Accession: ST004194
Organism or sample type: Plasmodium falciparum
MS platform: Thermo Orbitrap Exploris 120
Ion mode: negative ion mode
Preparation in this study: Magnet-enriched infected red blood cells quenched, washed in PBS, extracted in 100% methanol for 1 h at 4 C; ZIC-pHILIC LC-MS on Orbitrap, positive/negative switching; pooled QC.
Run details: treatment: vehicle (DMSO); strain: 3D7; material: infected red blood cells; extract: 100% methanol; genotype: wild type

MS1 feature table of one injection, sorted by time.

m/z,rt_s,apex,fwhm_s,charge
216.916,870,3.9e5,19,-
574.686,870,3.5e5,28,-
338.815,870,3.4e5,23,-
576.684,870,1.8e5,31,-
210.882,870,1.4e5,19,-
663.619,870,1.1e5,25,-
874.555,870,8.8e4,25,-
1028.377,870,8.7e4,27,-
744.597,870,8.6e4,28,-
844.553,870,7.6e4,24,-
651.598,870,7.3e4,14,-
825.576,870,7.1e4,20,-
833.531,870,7.0e4,21,-
751.554,870,6.5e4,27,-
543.685,870,6.2e4,20,-
726.619,870,6.1e4,15,-
612.642,870,4.2e5,30,-
514.334,870,3.7e5,31,-
614.640,870,2.8e5,29,-
438.772,870,2.5e5,29,-
156.913,870,1.8e5,21,-
298.861,870,1.5e5,21,-
812.554,870,1.4e5,26,1
538.728,870,1.3e5,32,-
240.857,870,1.0e5,24,-
398.818,870,1.0e5,28,-
664.618,870,9.2e4,12,-
378.769,870,8.8e4,26,-
863.531,870,7.4e4,16,1
894.532,870,6.8e4,14,1
701.575,870,6.6e4,16,-
218.914,870,6.3e4,18,-
432.738,871,3.1e5,32,-
172.926,871,2.5e5,23,-
714.596,871,2.2e5,25,-
200.903,871,2.1e5,21,-
888.466,871,1.5e5,28,-
788.509,871,1.2e5,25,-
1026.378,871,8.9e4,23,-
645.640,871,8.3e4,23,-
626.662,871,8.1e4,20,-
794.576,871,7.6e4,20,-
795.575,871,7.5e4,21,1
130.975,871,6.6e4,24,-
882.509,871,6.5e4,8,1
950.468,871,6.2e4,23,-
294.826,872,6.0e5,27,-
752.552,872,1.5e5,27,1
694.619,872,1.5e5,23,-
575.685,872,1.4e5,23,-
790.508,872,1.3e5,25,-
774.598,872,1.1e5,27,-
392.784,872,1.0e5,29,-
570.650,872,9.3e4,29,-
682.597,872,6.8e4,20,-
743.598,872,6.6e4,25,-
676.641,873,2.4e5,29,-
74.968,873,1.9e5,26,-
593.663,873,1.3e5,22,-
643.641,873,1.2e5,24,-
613.641,873,8.4e4,26,-
177.931,873,7.6e4,19,-
736.643,873,7.5e4,31,-
296.824,873,7.0e4,22,-
831.534,873,6.8e4,7,1
876.553,873,6.7e4,27,-
93.020,873,6.7e4,8,-
850.510,874,1.3e5,27,-
625.663,874,1.3e5,27,-
624.664,874,1.1e5,21,-
525.707,874,1.1e5,25,1
693.619,874,9.8e4,23,-
732.575,874,7.6e4,22,-
913.510,874,7.2e4,20,-
912.511,874,7.2e4,24,-
616.638,874,6.5e4,31,-
652.596,875,2.1e5,28,-
852.509,875,1.4e5,27,-
763.575,875,9.9e4,23,-
745.597,875,9.6e4,18,-
725.619,875,7.9e4,20,-
451.350,875,7.6e4,11,-
476.727,876,2.2e5,34,-
644.641,876,1.5e5,26,-
775.599,876,8.3e4,14,-
990.421,877,7.5e4,26,-
224.166,879,1.4e5,60,-
93.020,880,6.5e4,12,-
358.799,893,2.5e5,17,-
294.851,893,8.8e4,15,-
276.854,894,3.2e5,15,-
360.797,894,8.3e4,14,-
278.852,894,7.1e4,15,-
220.887,895,3.6e5,15,-
480.737,895,6.2e4,11,-
398.792,896,7.2e4,8,-
116.928,897,9.0e4,15,-
490.306,898,1.6e5,33,-
254.863,898,1.1e5,14,-
342.825,898,1.0e5,12,-
307.151,899,3.9e5,17,1
130.051,900,7.8e4,187,-
260.880,901,1.2e5,12,-
172.917,901,7.4e4,24,-
195.051,901,6.4e4,34,-
172.958,902,4.3e5,8,-
489.303,903,5.6e5,37,-
165.041,903,1.6e5,6,-
611.403,903,1.2e5,45,-
100.986,903,1.0e5,29,-
204.913,903,7.8e4,23,-
238.889,903,7.6e4,14,-
195.906,904,1.8e5,5,-
192.911,904,6.7e4,7,-
165.041,905,1.8e5,27,-
165.019,906,5.0e5,166,-
172.958,907,5.6e5,7,-
166.984,907,2.6e5,28,-
548.312,907,7.6e4,20,1
547.317,907,7.1e4,23,-
398.824,908,1.6e5,7,-
478.791,908,8.4e4,7,-
173.957,910,6.4e4,23,-
191.020,911,6.6e5,7,-
173.045,912,1.0e5,31,-
378.796,912,6.3e4,7,-
362.822,913,7.0e4,9,-
340.840,914,2.5e5,9,-
356.814,914,1.3e5,7,-
74.994,914,1.2e5,168,-
191.056,915,6.4e4,126,-
569.265,919,6.1e5,10,1
172.958,919,5.6e5,12,-
131.082,919,2.0e5,6,-
154.947,919,8.2e4,26,-
175.025,922,6.8e4,25,-
192.911,923,1.5e5,20,-
114.934,923,1.0e5,24,-
111.009,924,1.6e5,12,-
121.041,924,1.4e5,11,-
138.971,924,8.1e4,8,-
195.906,925,4.4e5,23,-
196.895,925,2.6e5,7,-
149.009,925,2.6e5,13,-
196.976,925,2.2e5,7,-
268.856,925,1.7e5,9,-
152.986,925,8.4e4,9,-
196.903,925,7.2e4,19,-
260.861,925,7.0e4,9,-
138.932,925,6.6e4,9,-
276.847,926,3.2e5,10,-
143.916,926,1.8e5,17,-
276.839,926,1.7e5,11,-
274.872,926,1.5e5,7,-
252.915,926,1.3e5,7,-
516.747,926,1.2e5,6,-
88.988,926,9.0e4,12,-
196.885,926,9.0e4,6,-
538.730,926,7.5e4,8,-
576.769,926,6.2e4,6,-
500.773,927,3.9e5,6,-
549.296,927,3.7e5,7,1
298.858,927,3.5e5,6,-
249.876,927,3.1e5,7,-
174.937,927,2.3e5,6,-
257.865,927,2.2e5,6,-
394.846,927,2.0e5,6,-
260.867,927,1.8e5,7,-
376.836,927,1.7e5,5,-
278.872,927,1.5e5,11,1
118.942,927,1.5e5,7,-
522.755,927,1.4e5,7,-
338.816,927,1.1e5,6,-
300.854,927,1.0e5,12,-
279.847,927,8.6e4,9,-
469.186,927,7.8e4,6,-
522.742,927,6.3e4,7,-
282.856,928,1.9e5,12,-
298.829,928,1.3e5,10,-
358.850,928,1.1e5,12,-
194.927,928,8.4e4,6,-
483.202,928,7.8e4,7,-
271.858,928,7.0e4,10,-
294.849,928,6.8e4,9,-
216.854,928,6.5e4,10,-
272.883,930,2.5e5,15,-
147.030,931,9.3e4,90,-
165.041,932,1.2e5,6,-
172.958,934,4.6e5,5,-
117.929,936,2.5e5,25,-
112.937,937,6.6e4,12,-
172.958,938,6.6e5,4,-
263.097,939,1.8e5,30,-
569.265,942,4.6e5,25,1
487.306,944,6.7e5,49,-
224.165,944,9.0e4,31,-
146.101,946,1.1e5,11,-
598.438,946,6.5e4,11,-
319.063,947,4.8e5,9,-
219.066,947,9.8e4,13,-
169.098,948,2.4e5,44,1
313.186,948,1.2e5,10,-
371.266,948,8.0e4,11,1
185.091,948,6.7e4,12,-
313.089,948,6.4e4,10,-
597.435,949,2.0e5,12,-
203.089,949,1.3e5,12,1
713.474,949,6.3e4,12,1
488.309,950,1.7e5,51,-
195.051,950,6.4e4,36,-
489.303,951,2.0e5,54,-
128.035,951,1.6e5,170,-
71.014,952,9.5e4,270,-
170.082,952,8.2e4,132,-
93.021,955,6.6e4,20,-
121.041,964,1.2e5,10,-
195.906,966,5.0e5,4,1
272.883,966,2.4e5,4,-
117.929,966,2.4e5,4,-
192.911,966,1.2e5,4,-
114.934,966,8.9e4,6,-
118.918,966,8.5e4,4,-
548.312,969,7.8e4,59,-
191.020,970,5.4e5,15,-
166.054,970,4.1e5,47,-
164.035,971,2.1e5,55,-
95.976,980,6.7e4,36,-
272.894,985,7.9e4,21,-
208.934,986,7.2e4,30,-
166.054,987,4.4e5,13,-
121.041,988,1.3e5,24,-
116.929,989,6.9e5,4,-
192.911,989,8.0e4,5,-
131.083,995,2.4e5,6,-
116.928,996,4.8e5,4,-
118.918,999,3.7e5,4,-
272.883,999,3.0e5,4,-
239.140,999,2.9e5,133,-
192.911,999,2.1e5,3,-
569.265,999,1.9e5,4,1
143.916,999,1.6e5,4,-
284.919,999,9.8e4,4,-
196.903,999,8.4e4,5,-
521.328,999,7.5e4,13,-
384.192,1000,1.5e5,18,1
178.060,1000,6.8e4,20,-
131.083,1001,3.1e5,12,-
369.198,1001,1.8e5,14,1
597.387,1001,1.5e5,66,-
121.041,1001,1.3e5,37,-
229.062,1001,1.3e5,21,-
187.061,1001,7.7e4,160,-
184.994,1002,1.0e5,61,-
460.190,1002,7.3e4,20,-
347.216,1002,1.0e5,14,-
195.086,1004,1.7e5,21,-
213.084,1004,1.1e5,22,-
370.235,1005,7.1e4,38,-
167.983,1006,1.1e5,45,-
195.906,1013,5.7e5,4,-
272.883,1013,3.6e5,4,-
192.911,1013,1.4e5,5,-
117.929,1013,1.3e5,4,-
569.265,1013,1.3e5,4,-
143.916,1013,8.4e4,4,-
485.160,1013,8.2e4,5,-
284.920,1013,7.1e4,6,-
90.971,1014,2.0e5,166,-
195.906,1020,3.3e5,4,-
272.883,1020,2.3e5,4,-
273.891,1020,7.1e4,17,-
272.894,1021,1.2e5,47,-
254.884,1025,7.6e4,44,-
448.230,1026,1.6e5,88,-
166.054,1029,5.8e5,55,-
170.997,1038,3.3e5,48,-
114.934,1047,1.0e5,7,-
195.906,1050,4.7e5,6,1
272.883,1050,2.8e5,4,-
117.929,1050,2.4e5,6,-
192.911,1050,1.5e5,6,-
166.054,1054,5.9e5,12,-
116.928,1057,6.5e5,7,-
170.997,1059,3.4e5,7,-
164.035,1059,2.5e5,77,-
195.906,1061,3.3e5,8,-
611.403,1061,2.2e5,30,-
117.929,1061,1.1e5,3,-
327.181,1062,1.2e5,16,1
236.105,1063,6.7e5,13,-
309.170,1063,1.3e5,12,-
244.961,1063,1.0e5,5,-
356.171,1063,6.2e5,6,1
292.892,1063,5.9e5,4,-
210.932,1063,5.3e5,4,-
127.948,1063,5.0e5,5,-
235.954,1063,4.8e5,4,-
154.947,1063,4.7e5,5,-
286.912,1063,4.0e5,4,-
95.976,1063,3.7e5,5,-
173.957,1063,3.4e5,5,1
313.931,1063,3.1e5,4,-
272.883,1063,3.1e5,6,-
370.869,1063,2.9e5,3,-
545.119,1063,2.9e5,5,-
474.842,1063,2.4e5,7,1
200.986,1063,2.4e5,5,-
174.955,1063,2.2e5,5,-
329.152,1063,2.2e5,8,1
184.958,1063,2.1e5,6,-
269.941,1063,1.9e5,5,-
288.909,1063,1.8e5,5,-
463.191,1063,1.7e5,4,-
304.928,1063,1.6e5,4,-
200.002,1063,1.6e5,7,-
414.876,1063,1.6e5,14,1
183.974,1063,1.5e5,3,-
233.924,1063,1.5e5,4,-
240.067,1063,1.4e5,12,-
168.981,1063,1.4e5,6,-
357.061,1063,1.3e5,12,1
461.160,1063,1.2e5,11,-
199.007,1063,1.2e5,5,-
78.919,1063,1.2e5,5,-
234.921,1063,1.1e5,4,-
293.891,1063,1.1e5,5,-
254.883,1063,1.1e5,5,-
256.061,1063,1.1e5,3,-
366.047,1063,1.0e5,4,-
403.249,1063,9.9e4,10,-
272.057,1063,9.8e4,3,-
82.954,1063,8.5e4,5,-
317.106,1063,8.0e4,5,-
351.185,1063,7.9e4,5,-
136.991,1063,7.6e4,9,-
194.940,1063,7.4e4,6,-
338.000,1063,7.1e4,5,-
268.946,1063,6.7e4,5,-
390.950,1063,6.6e4,5,-
373.102,1063,6.4e4,4,-
96.960,1063,6.3e4,7,-
139.007,1064,3.0e5,11,-
587.359,1064,2.0e5,8,1
348.934,1064,7.0e4,12,-
312.972,1064,6.6e4,7,-
123.902,1065,2.4e5,4,-
242.176,1065,1.0e5,14,-
237.109,1065,9.0e4,11,-
225.149,1065,6.3e4,10,-
220.147,1066,1.5e5,14,-
293.184,1066,8.2e4,11,-
330.902,1067,1.4e5,11,-
293.187,1067,7.7e4,9,-
234.914,1068,3.0e5,9,-
252.924,1068,3.0e5,12,-
312.891,1068,2.1e5,10,-
132.868,1068,1.1e5,10,-
420.226,1068,1.1e5,6,-
519.344,1068,9.1e4,8,-
134.865,1068,6.6e4,10,-
348.912,1068,6.5e4,8,-
174.947,1069,2.7e5,12,-
191.020,1069,2.5e5,13,-
571.367,1069,2.3e5,8,1
308.057,1069,1.5e5,19,-
221.082,1069,1.5e5,40,-
202.984,1069,9.9e4,13,-
531.335,1069,8.4e4,8,2
98.949,1069,8.3e4,16,-
391.153,1069,8.2e4,6,-
299.863,1069,7.9e4,7,-
307.143,1069,7.6e4,5,-
93.020,1069,6.2e4,17,-
357.141,1070,6.8e5,11,1
745.513,1070,2.7e5,11,1
585.383,1070,1.6e5,8,1
533.311,1070,1.6e5,6,2
238.892,1070,1.2e5,7,-
524.327,1070,8.6e4,10,-
366.035,1070,6.7e4,15,-
517.319,1070,6.6e4,5,-
178.067,1071,5.0e5,12,-
548.312,1071,4.0e5,8,-
261.137,1071,3.4e5,9,1
285.134,1071,2.0e5,14,-
206.155,1071,1.4e5,20,-
193.080,1071,1.3e5,8,-
186.073,1071,1.2e5,8,-
599.399,1071,1.1e5,5,-
547.317,1071,9.2e4,12,-
565.274,1071,7.6e4,5,-
342.134,1071,7.1e4,11,-
225.796,1071,6.4e4,6,-
823.493,1071,6.4e4,5,-
688.432,1071,6.4e4,5,-
199.090,1072,7.0e5,16,-
465.165,1072,6.9e5,11,1
399.188,1072,4.6e5,10,1
591.343,1072,3.3e5,12,1
111.000,1072,2.9e5,27,-
